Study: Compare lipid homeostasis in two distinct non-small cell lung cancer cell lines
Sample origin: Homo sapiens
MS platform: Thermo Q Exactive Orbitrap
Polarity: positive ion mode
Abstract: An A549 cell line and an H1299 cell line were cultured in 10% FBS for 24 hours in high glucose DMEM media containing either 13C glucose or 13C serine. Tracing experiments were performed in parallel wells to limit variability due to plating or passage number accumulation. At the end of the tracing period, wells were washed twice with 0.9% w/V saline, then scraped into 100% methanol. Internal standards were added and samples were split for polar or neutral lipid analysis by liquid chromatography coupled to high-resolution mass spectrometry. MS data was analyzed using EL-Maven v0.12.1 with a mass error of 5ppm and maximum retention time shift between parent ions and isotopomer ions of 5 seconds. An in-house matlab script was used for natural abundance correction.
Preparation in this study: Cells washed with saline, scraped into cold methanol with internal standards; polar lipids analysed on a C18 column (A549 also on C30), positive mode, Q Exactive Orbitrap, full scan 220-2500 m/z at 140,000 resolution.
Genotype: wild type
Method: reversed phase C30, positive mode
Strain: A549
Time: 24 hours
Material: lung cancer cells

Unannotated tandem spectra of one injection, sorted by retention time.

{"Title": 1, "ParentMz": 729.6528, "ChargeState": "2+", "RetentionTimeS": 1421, "peak_mz": [95.085, 105.070, 109.101, 117.070, 122.097, 131.085, 145.101, 173.133, 187.147, 201.163, 355.299, 383.331, 384.325, 385.330, 386.341, 387.343, 401.353, 402.355, 403.368, 412.356, 429.385, 693.627], "h": [5, 51, 6, 27, 9, 30, 16, 6, 5, 6, 15, 7, 100, 23, 27, 7, 41, 9, 8, 72, 27, 8]}

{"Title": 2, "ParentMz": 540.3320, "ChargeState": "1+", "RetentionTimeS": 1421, "peak_mz": [75.308, 94.228, 405.899], "h": [74, 84, 100]}

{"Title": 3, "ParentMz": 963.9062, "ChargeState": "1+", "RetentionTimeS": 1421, "peak_mz": [91.998, 100.112, 117.138, 364.357, 381.383, 645.629], "h": [4, 39, 5, 20, 100, 87]}

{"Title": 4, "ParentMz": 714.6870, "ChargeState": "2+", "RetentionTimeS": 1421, "peak_mz": [105.070, 106.073, 122.096, 131.086, 384.325, 385.330, 386.341, 401.349, 402.353, 403.368, 414.372, 415.375], "h": [59, 4, 8, 4, 10, 9, 100, 5, 4, 16, 12, 18]}

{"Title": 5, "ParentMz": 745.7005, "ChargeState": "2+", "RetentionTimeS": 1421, "peak_mz": [60.056, 60.081, 105.070, 106.073, 117.070, 122.096, 131.085, 145.101, 179.061, 355.299, 356.303, 367.300, 384.325, 385.330, 386.342, 387.344, 401.352, 402.355, 403.368, 404.373, 665.598, 668.612], "h": [4, 12, 49, 6, 11, 9, 19, 6, 4, 13, 6, 4, 100, 33, 42, 46, 59, 15, 11, 14, 20, 4]}

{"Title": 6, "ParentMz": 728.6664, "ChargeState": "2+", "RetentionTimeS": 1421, "peak_mz": [60.081, 81.070, 95.085, 105.070, 117.070, 122.096, 131.086, 145.101, 293.170, 294.209, 328.747, 336.101, 355.298, 381.383, 382.386, 384.325, 386.341, 401.351, 403.364, 429.562, 647.638, 665.595], "h": [4, 4, 4, 32, 11, 3, 15, 6, 4, 3, 4, 4, 19, 4, 7, 100, 34, 46, 4, 4, 5, 6]}

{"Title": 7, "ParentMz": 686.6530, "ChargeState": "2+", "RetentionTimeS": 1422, "peak_mz": [105.070, 106.073, 109.101, 117.070, 122.096, 131.086, 132.089, 145.101, 173.132, 355.300, 356.301, 384.325, 385.329, 386.341, 387.344, 401.352, 402.354, 403.368, 404.371, 668.613], "h": [84, 16, 3, 14, 12, 13, 3, 5, 3, 6, 7, 35, 53, 87, 100, 11, 15, 13, 15, 5]}

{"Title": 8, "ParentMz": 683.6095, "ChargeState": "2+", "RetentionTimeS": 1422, "peak_mz": [81.070, 91.992, 100.112, 101.115, 105.070, 117.070, 117.139, 131.086, 143.085, 145.101, 355.298, 364.357, 365.360, 366.364, 381.384, 382.387, 383.390, 384.326, 386.340, 401.352, 645.625, 647.635], "h": [4, 3, 57, 17, 32, 16, 13, 20, 4, 5, 13, 6, 19, 14, 33, 83, 51, 100, 5, 30, 4, 97]}

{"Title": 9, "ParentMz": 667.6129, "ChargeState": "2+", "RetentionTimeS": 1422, "peak_mz": [100.112, 101.115, 105.070, 117.070, 117.139, 122.096, 131.085, 145.101, 355.299, 365.360, 366.365, 367.373, 381.384, 382.386, 383.393, 384.326, 384.402, 385.404, 386.291, 386.341, 401.352, 649.649], "h": [54, 15, 78, 15, 12, 8, 18, 8, 8, 11, 9, 11, 14, 30, 34, 51, 36, 27, 6, 100, 8, 52]}

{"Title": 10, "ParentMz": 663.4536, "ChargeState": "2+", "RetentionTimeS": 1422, "peak_mz": [57.070, 73.234, 93.676, 100.112, 101.778, 117.138, 141.687, 227.960, 251.109, 295.611, 327.077, 364.357, 381.383, 383.141, 396.413, 439.203, 485.534, 495.265, 551.329, 607.390, 625.237, 645.627], "h": [8, 4, 4, 37, 4, 7, 4, 4, 4, 4, 5, 17, 72, 24, 4, 58, 5, 100, 39, 11, 5, 22]}

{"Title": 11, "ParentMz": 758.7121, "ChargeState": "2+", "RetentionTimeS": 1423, "peak_mz": [58.065, 74.096, 105.070, 109.102, 117.070, 122.097, 127.690, 131.085, 140.324, 145.101, 165.551, 219.946, 355.300, 384.325, 386.340, 401.352, 403.368, 414.372, 416.386, 431.398, 536.323, 695.640], "h": [12, 100, 44, 4, 10, 6, 4, 12, 4, 5, 4, 4, 8, 73, 16, 32, 6, 82, 5, 14, 4, 5]}

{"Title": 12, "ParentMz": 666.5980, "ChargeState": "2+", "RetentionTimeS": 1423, "peak_mz": [83.085, 95.085, 100.112, 101.115, 117.138, 118.142, 364.356, 365.360, 366.373, 367.375, 381.383, 382.387, 383.399, 384.402, 385.328, 648.647], "h": [7, 3, 100, 15, 21, 3, 14, 15, 12, 15, 48, 64, 53, 68, 3, 72]}

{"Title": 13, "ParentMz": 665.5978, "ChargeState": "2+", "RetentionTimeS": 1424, "peak_mz": [83.085, 100.112, 117.139, 364.357, 366.372, 381.383, 383.399, 384.326, 647.644], "h": [5, 100, 21, 23, 24, 97, 99, 4, 66]}

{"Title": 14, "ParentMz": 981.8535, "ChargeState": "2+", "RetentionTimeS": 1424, "peak_mz": [73.685, 83.085, 86.231, 95.085, 104.172, 109.101, 135.117, 145.100, 249.363, 269.134, 332.058, 355.972, 384.324, 401.352, 636.582, 671.474], "h": [36, 37, 32, 40, 32, 56, 41, 35, 34, 38, 33, 45, 100, 54, 63, 43]}

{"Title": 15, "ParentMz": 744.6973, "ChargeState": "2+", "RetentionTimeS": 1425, "peak_mz": [59.061, 60.056, 60.081, 105.070, 117.070, 122.097, 131.086, 145.101, 159.116, 355.299, 367.298, 382.312, 384.326, 386.341, 399.338, 400.359, 401.353, 403.367, 417.346, 510.330, 663.579, 667.607], "h": [8, 6, 16, 43, 9, 11, 16, 4, 4, 8, 5, 5, 75, 100, 4, 5, 40, 21, 4, 3, 5, 9]}

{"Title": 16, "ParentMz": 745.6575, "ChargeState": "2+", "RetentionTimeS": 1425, "peak_mz": [59.061, 60.056, 60.081, 63.738, 105.070, 106.073, 117.070, 122.096, 131.085, 145.102, 355.297, 367.297, 384.326, 385.330, 386.341, 387.345, 401.353, 402.355, 403.365, 404.372, 665.593, 668.606], "h": [9, 4, 12, 4, 44, 7, 15, 8, 18, 6, 9, 6, 100, 29, 40, 42, 49, 14, 9, 10, 17, 7]}

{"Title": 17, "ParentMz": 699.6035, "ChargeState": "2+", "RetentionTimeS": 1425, "peak_mz": [105.070, 117.070, 122.096, 131.085, 143.086, 157.100, 159.117, 169.029, 353.282, 355.299, 382.310, 384.326, 386.343, 399.335, 400.356, 401.352, 417.347, 484.644, 500.899, 505.296, 663.581, 681.588], "h": [77, 13, 14, 23, 5, 7, 5, 6, 8, 14, 40, 100, 6, 29, 19, 38, 15, 6, 6, 5, 18, 6]}

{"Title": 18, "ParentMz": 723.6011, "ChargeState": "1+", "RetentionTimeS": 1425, "peak_mz": [59.060, 60.081, 147.189, 149.094, 204.075, 392.904, 723.600], "h": [6, 2, 2, 2, 2, 2, 100]}

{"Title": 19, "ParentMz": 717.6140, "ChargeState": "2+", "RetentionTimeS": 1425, "peak_mz": [105.070, 106.073, 117.070, 122.096, 131.085, 143.085, 145.101, 355.299, 356.302, 372.326, 382.310, 384.325, 385.330, 386.340, 387.344, 399.340, 400.320, 401.352, 402.357, 404.369, 417.345, 663.580], "h": [100, 6, 16, 22, 24, 7, 9, 15, 7, 21, 22, 87, 24, 25, 40, 16, 12, 37, 13, 9, 21, 8]}

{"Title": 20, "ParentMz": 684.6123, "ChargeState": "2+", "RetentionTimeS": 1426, "peak_mz": [100.112, 101.115, 105.070, 106.073, 117.070, 118.073, 122.096, 131.085, 145.101, 355.299, 356.304, 366.363, 381.384, 382.387, 383.389, 384.326, 384.392, 385.329, 386.340, 401.351, 402.356, 648.636], "h": [31, 15, 45, 8, 23, 10, 8, 28, 11, 7, 12, 9, 13, 37, 38, 69, 15, 100, 12, 24, 26, 48]}

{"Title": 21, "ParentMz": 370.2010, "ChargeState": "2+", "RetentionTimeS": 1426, "peak_mz": [70.065, 84.081, 86.060, 100.510, 102.216, 103.039, 107.049, 119.049, 133.065, 163.076, 197.201, 198.185, 199.189, 222.113, 239.918, 272.650, 324.323, 325.330, 328.154, 352.191, 352.362, 370.201], "h": [2, 9, 2, 1, 1, 2, 3, 1, 3, 1, 2, 3, 3, 2, 2, 2, 2, 9, 9, 4, 1, 100]}

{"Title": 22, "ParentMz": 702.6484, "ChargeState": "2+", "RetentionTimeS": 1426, "peak_mz": [105.070, 106.073, 117.070, 118.073, 122.096, 131.085, 132.089, 145.101, 159.117, 173.132, 201.163, 355.299, 356.302, 358.309, 367.298, 368.300, 375.334, 384.326, 385.329, 401.352, 402.355, 666.601], "h": [34, 6, 19, 4, 6, 24, 5, 8, 3, 3, 3, 13, 13, 16, 4, 5, 4, 83, 100, 31, 42, 14]}

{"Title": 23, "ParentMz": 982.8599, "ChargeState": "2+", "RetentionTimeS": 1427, "peak_mz": [68.798, 82.069, 103.833, 105.069, 109.001, 139.618, 144.093, 152.314, 225.786, 328.049, 384.325, 401.355, 847.031, 862.642, 905.529], "h": [34, 36, 38, 36, 39, 39, 58, 46, 43, 44, 100, 65, 48, 47, 46]}

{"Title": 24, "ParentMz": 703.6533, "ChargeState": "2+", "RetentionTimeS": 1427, "peak_mz": [95.085, 105.070, 106.073, 117.070, 118.073, 122.096, 131.085, 132.089, 145.101, 146.105, 355.299, 356.303, 357.304, 358.309, 359.313, 384.326, 385.329, 386.332, 401.351, 402.355, 403.359, 667.602], "h": [5, 41, 17, 20, 8, 7, 25, 11, 10, 5, 6, 16, 11, 14, 17, 45, 100, 58, 22, 42, 28, 12]}

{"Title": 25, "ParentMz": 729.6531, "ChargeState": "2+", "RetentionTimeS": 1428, "peak_mz": [105.070, 117.070, 122.096, 131.085, 143.086, 145.101, 187.148, 201.163, 215.179, 355.298, 383.331, 384.325, 385.329, 386.341, 387.346, 401.352, 402.355, 403.369, 412.357, 429.383, 666.594, 693.627], "h": [59, 25, 6, 24, 6, 11, 5, 5, 5, 13, 8, 100, 21, 31, 7, 49, 11, 7, 74, 30, 6, 6]}

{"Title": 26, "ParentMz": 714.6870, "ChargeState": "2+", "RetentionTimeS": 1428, "peak_mz": [105.070, 106.073, 122.096, 131.086, 384.327, 385.327, 386.341, 401.352, 403.369, 414.372, 415.376], "h": [53, 3, 7, 3, 12, 9, 100, 3, 14, 14, 18]}

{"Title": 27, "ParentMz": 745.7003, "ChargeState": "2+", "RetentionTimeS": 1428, "peak_mz": [60.081, 91.991, 97.101, 105.070, 106.073, 117.070, 122.096, 131.085, 145.101, 355.300, 367.298, 384.326, 385.330, 386.342, 387.344, 401.353, 402.358, 403.368, 404.371, 483.201, 665.596, 668.618], "h": [9, 7, 4, 44, 7, 14, 10, 16, 7, 17, 7, 100, 30, 39, 47, 58, 17, 8, 11, 4, 17, 8]}

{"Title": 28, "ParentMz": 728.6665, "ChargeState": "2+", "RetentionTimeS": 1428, "peak_mz": [60.081, 105.070, 117.070, 122.097, 131.085, 145.101, 159.116, 173.132, 174.274, 201.162, 215.177, 289.513, 300.286, 355.299, 367.299, 382.383, 383.388, 384.325, 386.341, 401.352, 647.637, 665.596], "h": [4, 36, 9, 4, 16, 5, 5, 4, 4, 4, 4, 4, 4, 8, 4, 4, 4, 100, 24, 48, 5, 9]}

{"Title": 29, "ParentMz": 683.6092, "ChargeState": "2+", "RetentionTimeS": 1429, "peak_mz": [83.085, 100.112, 101.115, 105.070, 117.070, 117.138, 122.096, 131.085, 145.101, 173.132, 355.300, 364.356, 365.360, 366.365, 367.299, 381.383, 382.386, 383.390, 384.326, 386.341, 401.352, 647.635], "h": [7, 67, 16, 32, 17, 10, 4, 22, 11, 4, 14, 11, 19, 13, 7, 38, 84, 57, 100, 7, 31, 88]}

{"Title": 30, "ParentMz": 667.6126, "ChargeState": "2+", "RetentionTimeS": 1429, "peak_mz": [100.112, 101.115, 105.070, 117.070, 117.138, 122.096, 131.085, 145.101, 365.358, 366.367, 367.374, 368.380, 381.385, 382.387, 383.394, 384.326, 384.402, 385.406, 386.341, 401.351, 403.368, 649.651], "h": [55, 10, 81, 15, 10, 9, 19, 6, 11, 7, 9, 6, 16, 25, 32, 48, 32, 23, 100, 8, 8, 47]}

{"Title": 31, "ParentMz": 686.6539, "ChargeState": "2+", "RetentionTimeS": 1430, "peak_mz": [105.070, 106.073, 117.070, 118.073, 122.096, 131.085, 132.089, 145.101, 355.297, 356.300, 358.310, 368.301, 384.325, 385.329, 386.341, 387.344, 401.353, 402.356, 403.366, 404.371, 668.614], "h": [95, 20, 10, 4, 11, 19, 6, 6, 6, 7, 3, 3, 39, 56, 86, 100, 9, 17, 13, 15, 5]}

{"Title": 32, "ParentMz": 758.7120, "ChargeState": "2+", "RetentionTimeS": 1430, "peak_mz": [54.727, 58.065, 74.096, 95.085, 105.070, 117.070, 119.033, 122.096, 125.283, 131.086, 150.218, 184.073, 187.782, 355.296, 367.297, 384.325, 386.342, 401.353, 412.356, 414.372, 431.398, 695.648], "h": [4, 5, 100, 5, 46, 5, 4, 7, 5, 6, 4, 5, 4, 7, 4, 61, 16, 30, 6, 67, 17, 6]}

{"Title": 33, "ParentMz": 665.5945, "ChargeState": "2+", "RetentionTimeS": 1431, "peak_mz": [83.086, 100.112, 117.138, 364.357, 366.372, 381.383, 383.399, 384.326, 647.644], "h": [6, 94, 21, 24, 21, 97, 100, 3, 62]}

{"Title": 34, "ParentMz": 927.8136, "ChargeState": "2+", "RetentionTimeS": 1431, "peak_mz": [67.054, 69.070, 71.085, 79.054, 81.070, 83.085, 85.101, 91.054, 95.085, 97.065, 109.101, 113.308, 119.085, 123.116, 141.377, 382.104, 450.103, 482.180, 582.545, 626.506, 654.544, 760.363], "h": [33, 22, 57, 16, 47, 30, 36, 16, 64, 15, 42, 17, 19, 15, 15, 15, 15, 20, 100, 31, 32, 17]}

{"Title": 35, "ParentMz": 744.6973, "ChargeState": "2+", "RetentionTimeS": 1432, "peak_mz": [59.060, 60.056, 60.081, 91.998, 105.070, 117.070, 122.096, 131.085, 145.101, 355.299, 367.300, 382.309, 384.325, 386.341, 399.336, 400.358, 401.352, 403.368, 417.342, 663.576, 667.609], "h": [9, 6, 14, 4, 43, 7, 9, 13, 4, 10, 4, 4, 71, 100, 7, 4, 33, 26, 6, 3, 8]}

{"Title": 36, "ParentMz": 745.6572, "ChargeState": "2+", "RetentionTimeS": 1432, "peak_mz": [60.056, 60.081, 105.070, 106.073, 117.069, 122.096, 131.085, 145.100, 353.285, 355.299, 356.302, 384.325, 385.329, 386.341, 387.344, 401.352, 402.356, 403.368, 404.370, 665.591, 668.613, 757.530], "h": [5, 14, 44, 8, 17, 11, 17, 6, 4, 15, 6, 100, 38, 48, 47, 59, 19, 5, 12, 18, 7, 4]}

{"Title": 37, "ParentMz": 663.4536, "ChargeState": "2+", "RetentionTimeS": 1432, "peak_mz": [57.070, 75.089, 100.112, 111.881, 117.139, 189.496, 364.355, 381.383, 383.140, 413.599, 439.204, 457.416, 495.265, 551.328, 607.390, 645.629], "h": [5, 3, 39, 3, 8, 4, 18, 61, 18, 5, 49, 4, 100, 35, 10, 20]}

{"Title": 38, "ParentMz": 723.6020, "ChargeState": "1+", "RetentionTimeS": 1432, "peak_mz": [59.049, 59.061, 71.095, 117.128, 242.005, 495.267, 519.230, 614.981, 697.663, 723.599], "h": [2, 2, 1, 2, 2, 2, 2, 2, 2, 100]}

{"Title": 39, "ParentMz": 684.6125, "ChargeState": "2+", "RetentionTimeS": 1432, "peak_mz": [100.112, 101.115, 105.070, 106.073, 117.070, 122.096, 131.085, 145.101, 355.298, 356.302, 365.361, 366.362, 381.386, 382.386, 383.391, 384.325, 384.393, 385.329, 386.340, 401.353, 402.356, 648.635], "h": [33, 10, 58, 10, 22, 9, 30, 11, 13, 16, 10, 9, 11, 34, 43, 85, 16, 100, 16, 26, 35, 49]}

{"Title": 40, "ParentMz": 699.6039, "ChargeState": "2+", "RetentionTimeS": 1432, "peak_mz": [83.086, 105.000, 105.070, 117.070, 120.081, 122.096, 131.086, 143.086, 145.101, 157.101, 353.284, 355.301, 365.285, 382.310, 384.326, 399.336, 400.312, 400.362, 401.352, 417.347, 663.580, 681.591], "h": [6, 8, 71, 17, 6, 16, 20, 6, 12, 8, 6, 13, 8, 36, 100, 29, 9, 24, 39, 15, 11, 9]}

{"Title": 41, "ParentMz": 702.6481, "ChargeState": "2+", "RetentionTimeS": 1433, "peak_mz": [105.070, 106.073, 117.070, 118.073, 122.096, 131.085, 132.089, 143.086, 145.101, 187.148, 201.164, 355.298, 356.301, 358.310, 367.299, 368.303, 375.337, 384.326, 385.329, 401.352, 402.356, 666.601], "h": [41, 6, 20, 4, 4, 22, 7, 4, 9, 4, 3, 12, 15, 16, 4, 4, 4, 87, 100, 36, 48, 13]}

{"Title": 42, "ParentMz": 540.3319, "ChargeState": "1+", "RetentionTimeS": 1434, "peak_mz": [58.937, 70.951, 74.876, 451.749, 484.343], "h": [67, 70, 71, 87, 100]}

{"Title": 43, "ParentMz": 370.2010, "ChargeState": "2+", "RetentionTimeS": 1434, "peak_mz": [70.065, 84.081, 84.265, 86.060, 91.998, 96.080, 107.049, 110.096, 133.065, 163.075, 188.675, 198.185, 198.203, 199.189, 214.868, 222.112, 325.327, 328.153, 347.368, 352.192, 362.566, 370.201], "h": [3, 11, 2, 5, 3, 2, 2, 2, 3, 2, 1, 3, 2, 5, 2, 2, 10, 8, 2, 2, 2, 100]}

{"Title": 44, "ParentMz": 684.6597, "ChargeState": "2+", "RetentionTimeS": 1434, "peak_mz": [91.998, 100.112, 101.115, 105.070, 106.073, 117.070, 122.096, 131.086, 145.101, 355.299, 356.303, 366.362, 381.382, 382.387, 383.390, 384.325, 384.393, 385.329, 386.340, 401.353, 402.355, 648.635], "h": [8, 34, 15, 64, 9, 27, 8, 32, 10, 14, 15, 8, 15, 36, 36, 80, 21, 100, 22, 18, 27, 41]}

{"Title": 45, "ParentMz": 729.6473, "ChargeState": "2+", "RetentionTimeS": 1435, "peak_mz": [81.070, 105.070, 117.070, 122.096, 131.085, 143.085, 145.101, 171.116, 185.132, 355.297, 367.299, 383.330, 384.325, 385.329, 386.341, 387.340, 401.353, 402.355, 403.367, 412.357, 429.384, 693.624], "h": [5, 58, 28, 7, 30, 6, 9, 5, 5, 11, 7, 9, 100, 24, 38, 6, 47, 13, 6, 63, 31, 7]}

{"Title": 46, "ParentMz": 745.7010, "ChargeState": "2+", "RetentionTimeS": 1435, "peak_mz": [59.049, 60.056, 60.081, 91.991, 105.070, 106.073, 117.070, 122.096, 131.086, 145.101, 173.132, 355.299, 384.325, 385.328, 386.341, 387.344, 401.353, 402.356, 403.369, 404.370, 665.595, 668.614], "h": [4, 5, 10, 5, 39, 7, 14, 6, 14, 6, 5, 12, 100, 36, 40, 41, 58, 15, 5, 11, 16, 5]}

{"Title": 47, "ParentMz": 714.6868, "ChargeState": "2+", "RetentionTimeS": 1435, "peak_mz": [105.070, 117.069, 122.097, 131.086, 358.309, 384.327, 385.330, 386.341, 401.351, 402.357, 403.365, 414.372, 415.375], "h": [58, 4, 9, 4, 3, 12, 8, 100, 4, 4, 15, 15, 20]}

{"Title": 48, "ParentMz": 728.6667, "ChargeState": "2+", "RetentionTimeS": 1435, "peak_mz": [58.269, 60.081, 81.069, 91.992, 101.465, 105.070, 117.070, 131.085, 141.294, 145.101, 187.428, 278.004, 355.298, 382.386, 384.326, 386.340, 400.319, 401.352, 538.498, 629.927, 647.630, 665.594], "h": [4, 4, 4, 4, 4, 35, 12, 16, 4, 7, 4, 4, 15, 6, 100, 34, 4, 43, 5, 4, 6, 8]}

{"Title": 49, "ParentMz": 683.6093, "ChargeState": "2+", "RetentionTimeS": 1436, "peak_mz": [83.086, 100.112, 101.115, 105.070, 117.070, 117.139, 131.085, 143.085, 145.101, 187.147, 355.300, 364.356, 365.360, 366.363, 367.298, 381.383, 382.387, 383.389, 384.325, 386.339, 401.352, 647.635], "h": [4, 60, 20, 33, 18, 13, 21, 4, 9, 4, 16, 12, 20, 14, 8, 40, 84, 60, 100, 4, 28, 94]}

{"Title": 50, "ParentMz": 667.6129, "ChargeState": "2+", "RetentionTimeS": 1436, "peak_mz": [83.085, 100.112, 101.115, 105.070, 117.070, 117.139, 122.096, 131.085, 145.101, 355.299, 365.363, 366.368, 367.374, 381.384, 382.386, 383.392, 384.326, 384.401, 385.404, 386.341, 403.368, 649.651], "h": [7, 54, 15, 90, 16, 11, 11, 16, 8, 11, 7, 7, 11, 18, 31, 32, 51, 38, 24, 100, 5, 49]}

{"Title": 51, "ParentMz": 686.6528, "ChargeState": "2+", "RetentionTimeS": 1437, "peak_mz": [83.085, 95.086, 105.070, 106.073, 117.070, 122.096, 131.085, 132.089, 145.101, 187.147, 355.300, 356.302, 358.309, 384.325, 385.329, 386.341, 387.345, 401.352, 402.355, 403.366, 404.372, 668.610], "h": [4, 3, 100, 19, 14, 12, 19, 5, 6, 3, 8, 10, 4, 40, 56, 93, 97, 13, 16, 12, 13, 4]}

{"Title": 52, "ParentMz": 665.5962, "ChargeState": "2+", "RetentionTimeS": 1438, "peak_mz": [83.085, 100.112, 117.138, 364.357, 366.372, 381.383, 383.399, 384.326, 647.644], "h": [6, 98, 20, 23, 22, 100, 93, 4, 67]}

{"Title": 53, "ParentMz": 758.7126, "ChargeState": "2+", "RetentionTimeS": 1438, "peak_mz": [54.691, 58.065, 74.096, 92.388, 92.811, 105.070, 117.070, 131.085, 145.101, 159.117, 160.317, 261.756, 287.110, 303.051, 354.842, 355.300, 384.326, 386.342, 401.353, 414.372, 431.400, 705.709], "h": [3, 8, 100, 4, 3, 31, 8, 9, 4, 4, 3, 4, 4, 3, 4, 7, 61, 8, 30, 68, 16, 4]}

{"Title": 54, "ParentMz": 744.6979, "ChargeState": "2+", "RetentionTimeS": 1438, "peak_mz": [59.061, 60.056, 60.081, 91.998, 105.070, 117.070, 122.096, 131.086, 145.101, 187.148, 355.297, 382.309, 384.275, 384.326, 386.341, 399.336, 400.357, 401.352, 403.367, 417.346, 663.581, 667.608], "h": [10, 5, 18, 4, 51, 10, 10, 12, 8, 4, 13, 6, 4, 83, 100, 5, 6, 41, 26, 4, 6, 9]}

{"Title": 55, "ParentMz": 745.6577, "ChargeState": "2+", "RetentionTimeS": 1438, "peak_mz": [60.056, 60.081, 105.070, 106.073, 117.070, 122.096, 131.086, 145.101, 355.298, 367.298, 384.326, 385.329, 386.341, 387.345, 401.353, 402.355, 403.367, 404.370, 415.374, 488.063, 665.595, 668.615], "h": [7, 10, 40, 5, 10, 7, 12, 5, 11, 5, 100, 32, 36, 41, 56, 18, 10, 9, 4, 4, 13, 8]}

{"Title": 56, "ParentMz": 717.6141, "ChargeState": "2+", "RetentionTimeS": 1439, "peak_mz": [105.070, 117.070, 122.096, 131.086, 145.101, 355.298, 359.313, 372.325, 382.309, 384.326, 385.329, 386.342, 387.344, 399.335, 400.320, 401.351, 402.355, 403.367, 404.370, 417.347, 663.578, 681.590], "h": [100, 13, 17, 23, 10, 11, 7, 25, 14, 84, 24, 27, 36, 14, 16, 31, 12, 8, 8, 19, 9, 9]}

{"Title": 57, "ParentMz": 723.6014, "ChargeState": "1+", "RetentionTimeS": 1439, "peak_mz": [59.049, 59.060, 63.953, 290.973, 357.404, 484.348, 723.600], "h": [2, 2, 1, 2, 2, 3, 100]}

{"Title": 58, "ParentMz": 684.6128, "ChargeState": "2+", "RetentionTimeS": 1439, "peak_mz": [100.112, 105.070, 106.073, 117.070, 131.086, 132.089, 145.101, 355.298, 356.302, 365.360, 366.362, 381.384, 382.386, 383.389, 384.326, 384.391, 385.329, 386.341, 401.352, 402.353, 646.630, 648.637], "h": [33, 54, 13, 25, 28, 8, 13, 12, 12, 9, 12, 11, 39, 41, 77, 24, 100, 22, 24, 30, 8, 46]}

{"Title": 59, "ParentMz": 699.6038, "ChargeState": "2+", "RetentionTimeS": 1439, "peak_mz": [57.070, 81.070, 95.086, 105.001, 105.070, 117.070, 120.081, 122.096, 131.086, 143.086, 145.101, 181.100, 355.298, 382.309, 384.325, 386.339, 399.336, 400.315, 400.358, 401.351, 417.345, 663.581], "h": [5, 6, 8, 5, 80, 11, 7, 18, 28, 7, 10, 6, 15, 44, 100, 6, 30, 8, 23, 44, 20, 13]}

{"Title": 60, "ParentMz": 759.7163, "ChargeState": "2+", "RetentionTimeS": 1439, "peak_mz": [58.065, 59.061, 74.096, 82.677, 88.925, 97.076, 105.070, 117.070, 124.149, 131.085, 199.789, 262.705, 264.982, 272.524, 384.326, 385.329, 387.345, 401.352, 402.354, 414.373, 415.376, 636.976], "h": [7, 100, 56, 4, 4, 10, 23, 5, 4, 7, 5, 4, 5, 4, 22, 19, 7, 10, 12, 17, 23, 5]}
